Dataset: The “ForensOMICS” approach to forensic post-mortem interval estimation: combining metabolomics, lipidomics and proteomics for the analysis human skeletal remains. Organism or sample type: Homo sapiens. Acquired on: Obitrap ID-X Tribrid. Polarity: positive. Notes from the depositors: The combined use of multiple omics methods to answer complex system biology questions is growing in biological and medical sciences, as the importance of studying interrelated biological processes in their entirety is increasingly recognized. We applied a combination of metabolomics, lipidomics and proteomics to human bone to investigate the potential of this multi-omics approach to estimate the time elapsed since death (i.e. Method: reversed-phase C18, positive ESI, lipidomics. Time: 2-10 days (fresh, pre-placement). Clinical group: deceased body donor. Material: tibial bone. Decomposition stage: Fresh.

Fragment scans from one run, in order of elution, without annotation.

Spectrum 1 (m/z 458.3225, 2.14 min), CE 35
458.3191 / 100
89.0598 / 43
71.0856 / 41
93.0702 / 39
133.0862 / 39
85.1012 / 36
212.9497 / 31

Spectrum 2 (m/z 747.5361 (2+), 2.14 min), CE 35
133.0861 / 100
173.4604 / 69
177.1124 / 51
221.1389 / 28
199.1256 / 24
385.3685 / 12
341.3428 / 12
960.5963 / 11
739.5246 / 10
1256.9005 / 9
265.1641 / 9
283.1751 / 9
1169.8561 / 9
872.5461 / 9
353.2164 / 9
229.6518 / 8
1004.6176 / 7
309.1910 / 7
1080.7993 / 7
730.5491 / 7
1136.6991 / 6
161.1173 / 6

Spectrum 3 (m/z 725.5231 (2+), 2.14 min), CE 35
133.0861 / 100
177.1124 / 56
173.4641 / 24
725.5224 / 22
147.3552 / 17
173.4545 / 16
221.1392 / 15
717.5097 / 15
1004.6242 / 13
828.5168 / 12
134.0893 / 11
353.2187 / 11
341.3417 / 10
265.1646 / 10
309.1911 / 10
199.1251 / 10
1256.8958 / 9
1124.8252 / 9
385.3685 / 9
147.3454 / 9
147.3651 / 8
1213.8677 / 8

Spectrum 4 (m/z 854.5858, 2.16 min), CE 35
854.5814 / 100
133.0859 / 35
291.2327 / 24
516.6822 / 22
177.1126 / 22
794.3651 / 21
715.6003 / 20
636.0901 / 20
277.2144 / 20
314.1705 / 19
273.2215 / 19
184.0739 / 18
121.1143 / 17
411.6711 / 17
294.7184 / 17
440.7728 / 17
117.0913 / 15
139.9806 / 14
139.9600 / 14
115.1320 / 13
97.0432 / 11

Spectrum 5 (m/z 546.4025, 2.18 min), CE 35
546.4071 / 100
184.0738 / 97
89.0598 / 87
103.0753 / 84
133.0862 / 58
252.2304 / 48
529.3766 / 45
277.2165 / 42
403.2356 / 37
280.1066 / 37
235.8710 / 36
349.9692 / 32
87.0444 / 31
327.6770 / 31
219.7540 / 30
400.1015 / 30
370.3201 / 29

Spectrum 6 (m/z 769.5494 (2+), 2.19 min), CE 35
133.0861 / 100
177.1125 / 57
173.4649 / 35
173.4551 / 35
769.5472 / 27
221.1390 / 23
341.3430 / 19
385.3694 / 16
283.2643 / 15
761.0380 / 13
1212.8762 / 11
386.3730 / 11
175.0968 / 10
1300.9270 / 10
199.1259 / 10
131.0705 / 9
1388.9818 / 9
761.5383 / 9
134.0896 / 9
1256.9048 / 9
1169.8533 / 9
1124.8331 / 9

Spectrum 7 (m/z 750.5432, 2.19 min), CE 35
750.5386 / 100
177.1124 / 21
458.0409 / 21
358.7135 / 21
373.7089 / 19
155.2026 / 18
199.0879 / 18
145.1867 / 17
124.0410 / 14
89.0598 / 14
93.9903 / 13
101.9756 / 13
87.0442 / 13

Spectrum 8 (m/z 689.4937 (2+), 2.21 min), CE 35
133.0861 / 100
173.4554 / 93
173.4651 / 73
259.1701 / 58
177.1126 / 44
1099.9635 / 19
221.1391 / 18
691.4279 / 18
673.5032 / 17
553.3379 / 16
950.3680 / 16
505.3160 / 16
691.4774 / 15
276.7481 / 14
134.0895 / 14
473.5179 / 13
179.1755 / 13
217.6500 / 12
231.6478 / 12
207.0060 / 11
168.0723 / 11
132.7384 / 11

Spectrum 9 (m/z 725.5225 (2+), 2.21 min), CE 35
133.0861 / 100
727.4653 / 61
173.4606 / 60
177.1124 / 41
147.3608 / 26
221.1386 / 23
718.0123 / 18
1258.9075 / 18
134.0894 / 16
147.3505 / 16
1214.8805 / 16
545.3871 / 14
341.3426 / 14
645.4742 / 14
147.3704 / 13
277.2170 / 12
147.3410 / 12
627.4662 / 12
147.3806 / 12
767.4556 / 11
221.6418 / 10
814.5127 / 10

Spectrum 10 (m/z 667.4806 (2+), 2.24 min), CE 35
173.4613 / 100
133.0860 / 46
177.1124 / 24
221.1391 / 21
405.2093 / 10
1165.5785 / 10
948.4952 / 10
324.9431 / 8
315.4064 / 8
220.9096 / 8
150.6803 / 8
178.7864 / 8
168.6348 / 8
228.2601 / 7
131.0700 / 7
167.5418 / 7
163.5401 / 7
182.9854 / 7
123.4405 / 6
121.8734 / 6
126.7431 / 6
118.2367 / 5

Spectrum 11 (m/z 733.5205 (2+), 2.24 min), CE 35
173.4620 / 100
133.0861 / 84
177.1124 / 36
173.4529 / 15
726.0074 / 15
221.1389 / 15
357.3383 / 13
717.5296 / 12
761.3120 / 12
664.5505 / 11
430.7538 / 11
430.7205 / 11
179.8704 / 11
134.0899 / 11
439.0630 / 11
246.7087 / 9
140.7579 / 9
251.6637 / 9
201.0023 / 9
138.1934 / 9
162.4610 / 9
170.5844 / 8

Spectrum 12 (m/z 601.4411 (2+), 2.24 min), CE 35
133.0860 / 100
173.4634 / 83
147.3566 / 55
177.1125 / 38
221.1387 / 37
147.3664 / 34
173.4541 / 34
358.3412 / 20
243.1522 / 20
147.3470 / 19
314.9692 / 17
308.9666 / 17
477.4537 / 17
147.3954 / 16
147.3266 / 15
205.1058 / 15
147.3778 / 15
187.5113 / 15
147.3851 / 14
147.3369 / 14
117.0914 / 14
122.5206 / 10

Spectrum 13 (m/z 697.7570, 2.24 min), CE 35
326.3790 / 100

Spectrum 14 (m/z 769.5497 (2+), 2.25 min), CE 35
133.0861 / 100
173.4616 / 56
177.1125 / 50
221.1389 / 27
769.5486 / 19
199.1256 / 14
341.3423 / 13
385.3698 / 12
309.1913 / 10
353.2181 / 9
1136.7073 / 8
131.0704 / 8
1344.9646 / 8
1212.8787 / 8
1092.6731 / 8
283.1762 / 8
265.1654 / 7
1257.9050 / 7
1256.9006 / 7
1004.6343 / 7
1300.9269 / 7
283.2634 / 7

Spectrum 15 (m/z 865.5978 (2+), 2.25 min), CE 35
173.4636 / 100
173.4542 / 47
1323.1040 / 31
545.9048 / 28
1012.7856 / 27
326.3790 / 26
177.1117 / 26
221.1394 / 26
1514.3137 / 25
810.0939 / 25
659.4612 / 24
249.3539 / 24
521.3478 / 24
197.0994 / 23
251.5148 / 22
442.6117 / 21
328.6656 / 20
349.1597 / 20
349.8085 / 19
143.5864 / 16
142.1757 / 15

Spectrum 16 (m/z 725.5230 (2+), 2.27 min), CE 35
173.4599 / 100
133.0860 / 56
177.1126 / 22
221.1391 / 14
309.1923 / 12
353.2180 / 10
341.3438 / 8
420.1831 / 8
1011.2209 / 8
568.8081 / 8
787.8739 / 8
164.9938 / 8
809.7216 / 7
443.2119 / 7
977.8491 / 7
392.0754 / 7
280.3188 / 7
131.0706 / 7
179.8362 / 6
260.9060 / 6
248.9895 / 6
200.5025 / 6

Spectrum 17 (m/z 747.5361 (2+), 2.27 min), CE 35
133.0861 / 100
173.4640 / 51
177.1125 / 42
173.4545 / 29
221.1385 / 24
739.5248 / 18
341.3421 / 17
730.5436 / 15
1213.8767 / 13
397.2459 / 10
355.7941 / 9
1031.0359 / 9
630.8179 / 9
242.1133 / 9
767.6415 / 8
178.1160 / 8
309.1921 / 8
482.5414 / 8
359.5341 / 7
175.0963 / 7
338.5027 / 7
229.6522 / 7

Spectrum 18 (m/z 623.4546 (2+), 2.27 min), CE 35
133.0862 / 100
173.4574 / 91
177.1124 / 50
221.1393 / 33
173.4664 / 15
1096.8066 / 14
784.4961 / 14
265.1648 / 13
117.0911 / 12
961.7499 / 11
329.5515 / 11
696.7181 / 11
674.7994 / 11
309.1907 / 10
243.6540 / 10
573.8749 / 10
147.6320 / 9
363.7029 / 9
221.6395 / 9
164.7702 / 9
186.4378 / 8
202.7357 / 8

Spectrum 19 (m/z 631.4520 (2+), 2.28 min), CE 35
173.4550 / 100
173.4650 / 97
133.0860 / 59
685.7540 / 42
204.9753 / 38
269.9621 / 35
352.2870 / 34
177.1124 / 33
960.6922 / 33
693.2010 / 33
550.7261 / 32
498.7578 / 32
986.1633 / 32
725.6479 / 31
1032.6465 / 30
286.2315 / 30
215.7171 / 28
244.4094 / 27
183.8455 / 27
135.5579 / 25
174.3699 / 25
115.7899 / 25

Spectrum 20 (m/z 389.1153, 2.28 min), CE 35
299.0623 / 100
225.0434 / 92
89.0598 / 67
152.8279 / 55
134.0898 / 55
372.2319 / 46
193.1850 / 45
133.0865 / 43
112.0151 / 40

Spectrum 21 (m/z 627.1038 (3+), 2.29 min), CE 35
173.4573 / 100
221.1386 / 32
177.1125 / 21
484.0150 / 12
524.9125 / 12
571.0168 / 11
237.1762 / 11
1504.2219 / 11
455.5144 / 10
212.2157 / 10
188.9526 / 10
528.7460 / 10
345.9488 / 10
411.3445 / 9
184.1563 / 9
202.4660 / 9
155.3034 / 8
155.0406 / 8

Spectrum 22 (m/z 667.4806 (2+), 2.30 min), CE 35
133.0861 / 100
173.4559 / 83
669.3503 / 49
173.4653 / 49
177.1125 / 48
669.4136 / 26
134.0895 / 19
178.1154 / 19
221.1385 / 18
1319.2357 / 16
828.2278 / 16
1032.8463 / 16
308.3157 / 15
210.0212 / 15
185.2792 / 15
525.1102 / 14
249.3921 / 14
358.7236 / 13
395.0041 / 13
168.5772 / 13
555.1152 / 13
197.9904 / 13

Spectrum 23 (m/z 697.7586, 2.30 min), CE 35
326.3789 / 100
89.0596 / 10

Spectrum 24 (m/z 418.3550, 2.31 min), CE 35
173.4617 / 100
146.5593 / 7
140.0889 / 6
65.8623 / 6
148.6344 / 6
165.4322 / 6
154.4359 / 5
204.6110 / 5

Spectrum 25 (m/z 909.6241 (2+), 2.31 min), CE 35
147.3607 / 100
173.4556 / 86
173.4647 / 74
177.1127 / 72
147.3504 / 48
221.1388 / 45
147.3701 / 39
147.3407 / 36
850.0941 / 35
1249.2002 / 35
894.7054 / 34
147.3799 / 32
968.5692 / 32
1197.4952 / 32
1602.0492 / 30
470.6264 / 29
230.8736 / 28
260.7272 / 26
250.2706 / 24
155.1070 / 22

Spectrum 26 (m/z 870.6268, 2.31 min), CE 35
780.0266 / 100
698.8285 / 95
619.5298 / 88
184.0735 / 87
384.4526 / 85
227.1298 / 82
360.8395 / 79
244.8273 / 76
366.4206 / 74
373.4449 / 73
256.8169 / 73
267.8584 / 70
212.1778 / 67
191.8866 / 65
136.9268 / 60
109.1014 / 50
95.0859 / 48
109.0075 / 47

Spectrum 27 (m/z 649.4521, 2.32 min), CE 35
649.4518 / 100
227.2010 / 10
133.0861 / 4
89.0597 / 4
449.7625 / 4
184.0737 / 4
165.1564 / 3
541.1054 / 3
211.1454 / 3
145.8143 / 3
437.3098 / 3

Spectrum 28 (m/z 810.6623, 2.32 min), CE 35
326.3789 / 100

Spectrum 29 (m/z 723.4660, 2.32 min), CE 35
184.0743 / 100
177.0032 / 69
192.1568 / 69
663.8857 / 67
133.9683 / 64
238.2192 / 61
492.5848 / 59
269.7896 / 58
624.4105 / 57
191.1583 / 55

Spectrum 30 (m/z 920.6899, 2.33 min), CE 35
133.0862 / 100
540.8901 / 57
485.1931 / 51
749.2518 / 49
369.3727 / 47
114.0523 / 39
128.9771 / 36
150.8592 / 35
116.8514 / 33
99.9127 / 25

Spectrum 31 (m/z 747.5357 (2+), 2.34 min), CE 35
133.0864 / 100
177.1129 / 63
173.4579 / 42
221.1392 / 22
385.3703 / 21
341.3433 / 20
199.1261 / 18
147.3611 / 16
243.1524 / 12
1257.9104 / 12
730.5378 / 11
265.1647 / 11
147.3512 / 10
353.2205 / 10
309.1912 / 9
147.3714 / 9
283.1753 / 9
134.0899 / 8
1212.8734 / 8
731.5096 / 8
175.0970 / 8
1256.8953 / 8

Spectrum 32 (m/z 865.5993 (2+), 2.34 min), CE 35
173.4570 / 100
177.1125 / 66
173.4662 / 24
313.3113 / 23
1405.9778 / 19
293.2115 / 18
785.5631 / 17
994.9347 / 17
353.2175 / 17
1088.6090 / 16
1318.9440 / 15
823.3533 / 15
178.1154 / 15
449.2066 / 15
539.0859 / 15
267.9863 / 14
465.2637 / 14
221.1385 / 14
453.6931 / 14
203.1280 / 13
473.1935 / 13
417.7372 / 13

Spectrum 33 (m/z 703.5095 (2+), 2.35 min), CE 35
173.4598 / 100
133.0860 / 99
177.1124 / 43
221.1385 / 22
341.3423 / 15
686.5146 / 13
694.9959 / 11
385.3684 / 11
221.6409 / 11
960.6009 / 10
1360.3171 / 9
1213.8884 / 9
757.7482 / 8
432.5440 / 8
987.6097 / 8
1013.6755 / 8
634.0693 / 8
1145.3300 / 8
316.4986 / 8
374.4539 / 7
281.9977 / 7
186.9474 / 7

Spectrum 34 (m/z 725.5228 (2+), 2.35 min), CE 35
133.0861 / 100
173.4557 / 51
177.1125 / 48
173.4652 / 38
221.1389 / 34
341.3419 / 21
725.5230 / 17
717.5116 / 14
916.5719 / 14
1004.6308 / 13
385.3704 / 13
1036.7714 / 12
283.1747 / 12
1213.8717 / 10
1169.8683 / 10
309.1916 / 10
1005.6274 / 9
1125.8252 / 9
243.1522 / 9
1397.0793 / 9
856.9617 / 8
265.1658 / 8

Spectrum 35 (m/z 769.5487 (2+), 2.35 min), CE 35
173.4590 / 100
133.0860 / 89
177.1124 / 50
221.1388 / 34
769.5533 / 16
1092.6691 / 11
918.3030 / 10
353.2179 / 9
382.1257 / 9
811.4948 / 9
345.6106 / 8
312.2968 / 8
170.1033 / 8
180.1006 / 8
144.9247 / 7
130.2865 / 6

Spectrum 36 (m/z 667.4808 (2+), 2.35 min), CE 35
133.0861 / 100
173.4570 / 63
177.1125 / 51
221.1391 / 22
184.0735 / 20
173.4665 / 17
313.3113 / 13
357.3382 / 13
658.9689 / 12
199.1256 / 9
659.4706 / 9
397.2449 / 9
1096.7932 / 9
1097.7942 / 8
265.1653 / 8
899.5514 / 8
873.5480 / 8
795.9999 / 7
546.8457 / 7
1140.8054 / 7
193.7011 / 6
283.1758 / 6

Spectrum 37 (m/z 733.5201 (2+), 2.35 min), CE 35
133.0860 / 100
173.4605 / 93
177.1124 / 53
221.1389 / 34
243.1526 / 15
313.3115 / 15
1229.8738 / 13
131.0704 / 13
353.2182 / 11
229.6524 / 11
711.4408 / 10
916.5670 / 10
1228.8779 / 10
872.5252 / 9
1177.4039 / 9
783.2350 / 9
183.7173 / 9
725.0079 / 9
836.8468 / 9
926.2886 / 9
199.1258 / 8
414.6615 / 8

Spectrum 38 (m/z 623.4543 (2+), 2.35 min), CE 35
133.0860 / 100
173.4606 / 81
177.1125 / 61
147.3630 / 30
147.3522 / 28
221.1393 / 25
199.1261 / 21
1008.7421 / 17
723.4387 / 17
313.3110 / 16
1195.9811 / 15
117.0913 / 14
353.2179 / 14
147.3426 / 14
184.0736 / 13
964.7108 / 13
960.5958 / 13
283.1759 / 12
147.3717 / 12
784.4897 / 11
435.9009 / 10
131.0705 / 10

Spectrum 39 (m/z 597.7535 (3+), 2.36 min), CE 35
173.4574 / 100
177.1125 / 81
147.3608 / 50
221.1391 / 46
241.2171 / 35
147.3503 / 32
175.0963 / 24
147.3709 / 23
309.1906 / 21
265.1655 / 21
553.4316 / 21
173.4666 / 20
147.3311 / 20
385.2092 / 20
739.6487 / 19
720.5162 / 19
585.8668 / 19
523.6127 / 18
222.1402 / 18
313.3127 / 18
155.0992 / 18
327.0363 / 18

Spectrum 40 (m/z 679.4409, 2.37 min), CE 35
184.0739 / 100
89.0599 / 73
266.8198 / 70
562.3383 / 68
531.8526 / 65
257.9026 / 64
464.8773 / 56
462.2897 / 56
173.8799 / 52

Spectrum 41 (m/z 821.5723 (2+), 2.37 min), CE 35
173.4621 / 100
177.1124 / 45
221.1387 / 22
313.3113 / 16
173.4529 / 15
814.0635 / 13
357.3396 / 11
1406.9742 / 11
1181.7343 / 11
1494.0187 / 10
353.2181 / 9
911.9189 / 8
155.0999 / 8
441.2692 / 8
265.1646 / 8
253.5955 / 8
271.7362 / 8
221.6397 / 8
1409.8195 / 7
862.1094 / 7
341.0066 / 7
253.8709 / 7

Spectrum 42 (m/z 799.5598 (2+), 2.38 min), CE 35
173.4593 / 100
133.0861 / 75
177.1124 / 40
221.1392 / 19
799.5568 / 15
791.0468 / 12
571.1196 / 11
219.1382 / 11
916.2382 / 11
243.4120 / 10
322.3122 / 10
1151.3704 / 10
364.2922 / 9
161.4929 / 9
336.5549 / 9
210.8591 / 9
207.6388 / 9
191.6845 / 9
392.8641 / 9
173.3266 / 8
156.3984 / 8
144.1870 / 8

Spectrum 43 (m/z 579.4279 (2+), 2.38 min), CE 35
173.4621 / 100
133.0861 / 63
177.1124 / 24
478.2624 / 12
538.2385 / 12
1107.9310 / 11
192.8920 / 10
334.5959 / 10
297.6050 / 10
166.9959 / 9
116.1713 / 7
128.2071 / 7
113.1850 / 6

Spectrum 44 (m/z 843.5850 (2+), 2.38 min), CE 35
173.4558 / 100
173.4654 / 63
177.1123 / 23
211.5406 / 11
495.1816 / 11
421.9342 / 11
587.5172 / 10
1123.5841 / 10
221.1387 / 10
581.9670 / 9
324.7125 / 9
311.3925 / 9
434.2635 / 9
174.3949 / 9
175.0969 / 8
159.8244 / 7

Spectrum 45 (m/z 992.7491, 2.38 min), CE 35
133.0863 / 100
497.3449 / 71
177.1125 / 69
488.9146 / 57
545.8412 / 57
288.7159 / 55
728.2365 / 55
443.7093 / 53
335.9723 / 52
104.1071 / 52
394.1214 / 51
267.1936 / 50
215.2447 / 45
212.2102 / 45
156.8098 / 42
129.9412 / 41
102.8475 / 30
103.9823 / 29

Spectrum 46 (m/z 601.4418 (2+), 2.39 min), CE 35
133.0861 / 100
173.4553 / 61
173.4651 / 49
177.1125 / 36
221.1380 / 23
499.1741 / 20
199.1261 / 18
965.7153 / 16
134.0894 / 12
111.1167 / 12
167.3258 / 11
252.8152 / 11
117.0912 / 11
213.2097 / 10
178.1152 / 10
146.5274 / 9
121.5271 / 7

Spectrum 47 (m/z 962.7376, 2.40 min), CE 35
173.1536 / 100
282.2803 / 80
231.1952 / 77
753.1852 / 71
362.9099 / 62
104.1071 / 61
250.3019 / 61
304.0394 / 59
240.8332 / 59
412.1748 / 57
159.1386 / 55
103.8507 / 32

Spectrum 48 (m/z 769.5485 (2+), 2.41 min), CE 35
133.0860 / 100
173.4597 / 73
177.1126 / 49
221.1387 / 29
769.5468 / 27
341.3422 / 16
199.1257 / 15
385.3700 / 14
353.2181 / 11
1212.8809 / 11
265.1648 / 10
1168.8646 / 8
1213.8854 / 8
309.1911 / 7
284.3313 / 7
1257.8915 / 7
1190.5563 / 7
1477.2201 / 7
1344.9562 / 7
229.6513 / 7
243.6535 / 7
761.0372 / 7

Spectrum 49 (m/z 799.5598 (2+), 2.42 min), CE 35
133.0860 / 100
173.4626 / 67
177.1123 / 34
799.5547 / 33
313.3116 / 18
221.1388 / 16
199.1257 / 15
173.4532 / 14
791.5440 / 14
1361.9504 / 11
1273.8986 / 10
357.3382 / 10
1004.6283 / 9
1228.8761 / 8
283.1757 / 8
309.1906 / 8
916.5776 / 8
269.2849 / 7
556.7570 / 6
172.2531 / 6
472.0174 / 6
507.1790 / 6

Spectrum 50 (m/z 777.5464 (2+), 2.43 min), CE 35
133.0861 / 100
177.1124 / 53
173.4614 / 53
221.1389 / 40
313.3110 / 17
357.3374 / 16
199.1257 / 14
265.1654 / 11
1272.8904 / 10
769.5361 / 10
1048.6476 / 10
397.2447 / 10
1136.7041 / 9
283.1756 / 8
1317.9308 / 8
1140.8333 / 8
309.1911 / 8
1273.8972 / 7
769.0330 / 7
1184.8447 / 7
131.0704 / 7
358.3393 / 7

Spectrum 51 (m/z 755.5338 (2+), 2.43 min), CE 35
133.0861 / 100
173.4593 / 58
177.1125 / 43
755.5319 / 23
221.1389 / 18
313.3111 / 18
747.5202 / 16
357.3374 / 15
199.1256 / 12
265.1660 / 10
1096.7878 / 8
353.2183 / 7
1272.8936 / 7
1004.6142 / 7
1140.8226 / 6
1136.7036 / 6
1317.9218 / 6
175.0974 / 6
872.5438 / 6
251.6661 / 6
987.5986 / 6
960.5974 / 6

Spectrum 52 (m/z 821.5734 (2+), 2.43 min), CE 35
173.4577 / 100
177.1124 / 67
313.3109 / 25
221.1386 / 25
199.1261 / 19
813.5566 / 18
357.3367 / 18
1181.7345 / 17
184.0732 / 15
175.0967 / 15
1449.9951 / 12
1049.6394 / 12
1004.6127 / 12
221.6418 / 11
952.4200 / 11
1048.6449 / 11
309.1909 / 11
1361.9471 / 11
283.1772 / 11
1317.9169 / 10
1093.6658 / 10
155.0994 / 10

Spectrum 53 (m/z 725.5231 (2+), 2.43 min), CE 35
133.0861 / 100
173.4583 / 66
177.1123 / 44
221.1389 / 30
147.3598 / 30
147.3499 / 21
341.3422 / 18
1049.6537 / 16
147.3700 / 14
408.6577 / 12
327.2010 / 12
192.0403 / 12
1399.5359 / 11
147.3401 / 11
296.8350 / 10
134.0894 / 10
147.3301 / 10
289.6469 / 10
226.3412 / 10
155.0991 / 10
298.7946 / 10
323.6318 / 9

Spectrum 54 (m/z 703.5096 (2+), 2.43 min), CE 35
705.4926 / 100
173.4602 / 43
133.0860 / 10
688.4855 / 5
177.1122 / 5

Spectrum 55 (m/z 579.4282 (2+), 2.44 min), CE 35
133.0860 / 100
177.1123 / 67
173.4566 / 45
221.1388 / 35
696.4396 / 19
173.4658 / 16
784.4899 / 13
570.9129 / 12
117.0911 / 11
635.3856 / 11
313.3094 / 11
965.7236 / 10
450.2750 / 9
740.4684 / 9
397.2451 / 9
357.3388 / 9
920.6856 / 9
971.4208 / 8
283.1758 / 8
964.7211 / 8
876.6653 / 8
353.2179 / 8

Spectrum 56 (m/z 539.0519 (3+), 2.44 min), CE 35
173.4619 / 100
177.1125 / 79
147.3607 / 50
221.1387 / 30
147.3502 / 29
173.4525 / 24
147.3411 / 22
147.3704 / 22
265.1657 / 20
327.2023 / 18
167.4279 / 17
459.4292 / 17
207.4025 / 16
251.6669 / 15
430.9439 / 15
439.7513 / 15
207.8992 / 14
147.3799 / 14
179.9050 / 14
146.3550 / 13
147.1408 / 13
159.3620 / 13

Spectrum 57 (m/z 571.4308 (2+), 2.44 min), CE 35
133.0860 / 100
173.4562 / 57
177.1124 / 45
554.4349 / 36
221.1389 / 30
372.2329 / 23
173.4656 / 21
371.2287 / 20
428.2627 / 18
904.6917 / 16
117.0911 / 13
243.1514 / 11
602.8046 / 10
296.0840 / 10
1020.9872 / 10
569.5542 / 10
258.6317 / 9
737.3071 / 9
362.9173 / 9
699.4620 / 9
844.2743 / 9
386.2062 / 9

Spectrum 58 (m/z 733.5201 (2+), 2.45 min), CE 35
173.4595 / 100
133.0861 / 79
177.1126 / 36
199.1255 / 16
221.1391 / 15
134.0895 / 14
445.3523 / 13
353.2164 / 11
851.8596 / 11
306.2994 / 11
563.6230 / 11
820.0992 / 10
962.1675 / 10
470.2327 / 10
230.8123 / 10
256.0651 / 10
685.4477 / 10
313.3123 / 9
178.1159 / 9
274.0496 / 9
165.3008 / 9
170.1943 / 8

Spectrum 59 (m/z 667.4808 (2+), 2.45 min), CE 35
133.0860 / 100
173.4633 / 76
177.1124 / 55
147.3578 / 49
221.1391 / 39
173.4541 / 30
199.1259 / 23
147.3687 / 22
1271.8922 / 19
147.3771 / 18
659.4683 / 17
147.3480 / 17
500.9595 / 16
840.7675 / 15
617.0446 / 15
147.3388 / 15
628.5628 / 14
352.8443 / 14
711.7873 / 14
313.3094 / 14
250.8775 / 14
287.1257 / 14

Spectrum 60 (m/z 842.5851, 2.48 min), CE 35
842.5784 / 100
133.0860 / 41
89.0598 / 39
782.0282 / 26
526.1081 / 25
613.7155 / 24
558.1697 / 23
251.9787 / 20
104.1072 / 18
139.8505 / 17
118.1097 / 16
114.1460 / 15
116.0205 / 14
